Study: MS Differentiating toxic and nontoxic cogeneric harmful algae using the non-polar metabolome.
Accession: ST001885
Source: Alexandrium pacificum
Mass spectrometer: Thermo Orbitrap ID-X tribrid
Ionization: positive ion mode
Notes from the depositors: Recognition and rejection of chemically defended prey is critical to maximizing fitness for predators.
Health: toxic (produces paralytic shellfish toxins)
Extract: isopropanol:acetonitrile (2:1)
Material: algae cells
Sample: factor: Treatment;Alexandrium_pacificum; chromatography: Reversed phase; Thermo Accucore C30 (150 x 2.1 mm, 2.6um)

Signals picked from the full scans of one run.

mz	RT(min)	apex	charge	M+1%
800.604	6.57	9.6e5	-	-
1372.832	6.57	7.4e5	1	77
978.776	6.57	5.9e5	1	72
885.600	6.58	2.9e6	1	71
950.723	6.58	2.1e6	1	73
868.645	6.58	1.5e6	1	76
964.739	6.58	1.5e6	1	68
1355.805	6.58	8.9e5	1	86
726.640	6.59	1.0e6	1	64
892.645	6.59	1.0e6	1	55
703.564	6.59	9.6e5	-	-
675.604	6.59	8.0e5	-	-
704.567	6.59	7.3e5	-	-
852.672	6.59	6.1e5	1	58
972.729	6.60	1.6e6	1	71
1034.802	6.60	5.2e5	1	69
944.755	6.60	2.8e6	1	67
804.614	6.60	2.0e6	1	51
856.645	6.60	8.8e5	1	62
762.625	6.60	6.1e5	1	47
824.640	6.60	5.6e5	1	52
894.719	6.60	4.6e5	-	-
921.679	6.61	1.7e6	1	49
568.530	6.62	1.5e6	1	37
596.561	6.62	1.1e6	1	37
928.760	6.62	9.3e5	1	63
748.567	6.62	6.8e5	1	65
652.624	6.62	4.9e5	1	58
551.504	6.63	1.6e6	1	41
886.713	6.63	1.5e6	1	58
638.608	6.63	1.2e6	1	44
971.695	6.64	3.1e6	1	63
822.682	6.64	9.9e5	1	50
1022.802	6.64	7.9e5	1	78
850.713	6.64	5.2e5	1	71
1076.849	6.65	2.0e6	1	82
1020.786	6.65	9.8e5	1	71
1369.821	6.65	8.9e5	1	80
876.672	6.65	8.6e5	1	60
798.640	6.65	8.5e5	1	74
1386.848	6.65	7.8e5	1	69
883.643	6.65	6.7e5	1	65
997.710	6.65	6.3e5	1	73
998.744	6.65	5.6e5	1	83
909.658	6.65	5.4e5	-	-
874.713	6.65	5.4e5	-	-
911.731	6.65	5.1e5	-	-
1062.833	6.66	3.5e6	1	78
878.687	6.66	2.9e6	-	-
906.718	6.66	1.7e6	-	-
1012.818	6.66	5.9e5	1	79
764.640	6.66	5.2e5	1	52
984.765	6.66	5.1e5	1	45
946.713	6.67	1.4e6	1	53
906.776	6.67	1.3e6	1	72
761.641	6.67	1.0e6	1	44
974.781	6.67	8.3e5	1	51
618.525	6.67	5.8e5	1	51
1099.709	6.68	8.4e5	1	74
818.630	6.68	6.8e5	1	60
688.588	6.68	5.7e5	1	34
970.771	6.68	5.4e5	-	-
858.660	6.68	5.4e5	-	-
904.703	6.69	2.8e6	1	67
879.691	6.69	1.7e6	-	-
898.714	6.69	1.6e6	1	59
942.739	6.69	9.8e5	1	65
1120.769	6.69	8.8e5	1	74
784.625	6.69	4.8e5	-	-
906.260	6.70	3.8e6	1	86
894.661	6.70	2.9e6	1	54
910.692	6.70	2.7e6	1	67
934.692	6.70	2.2e6	1	65
887.616	6.70	1.8e6	-	-
911.616	6.70	1.8e6	1	63
976.739	6.70	1.7e6	1	59
966.755	6.70	1.6e6	-	-
598.577	6.70	1.4e6	1	42
806.687	6.70	1.2e6	1	41
882.718	6.70	9.8e5	-	-
954.718	6.70	9.4e5	1	60
990.755	6.70	9.2e5	1	92
740.640	6.70	8.1e5	1	44
953.684	6.70	5.5e5	1	69
842.630	6.70	5.1e5	1	49
698.572	6.70	4.8e5	-	-
948.729	6.71	3.5e6	1	67
904.761	6.71	1.4e6	1	58
994.722	6.71	9.2e5	1	71
874.714	6.71	7.8e5	-	-
928.702	6.71	7.2e5	1	57
976.760	6.71	6.5e5	1	73
884.755	6.71	6.3e5	1	62
806.630	6.71	2.4e6	1	50
1332.913	6.71	8.0e5	1	81
910.714	6.71	6.7e5	1	72
873.701	6.71	6.5e5	-	-
887.569	6.72	3.3e6	1	48
856.646	6.72	6.9e5	-	-
782.645	6.72	6.4e5	-	-
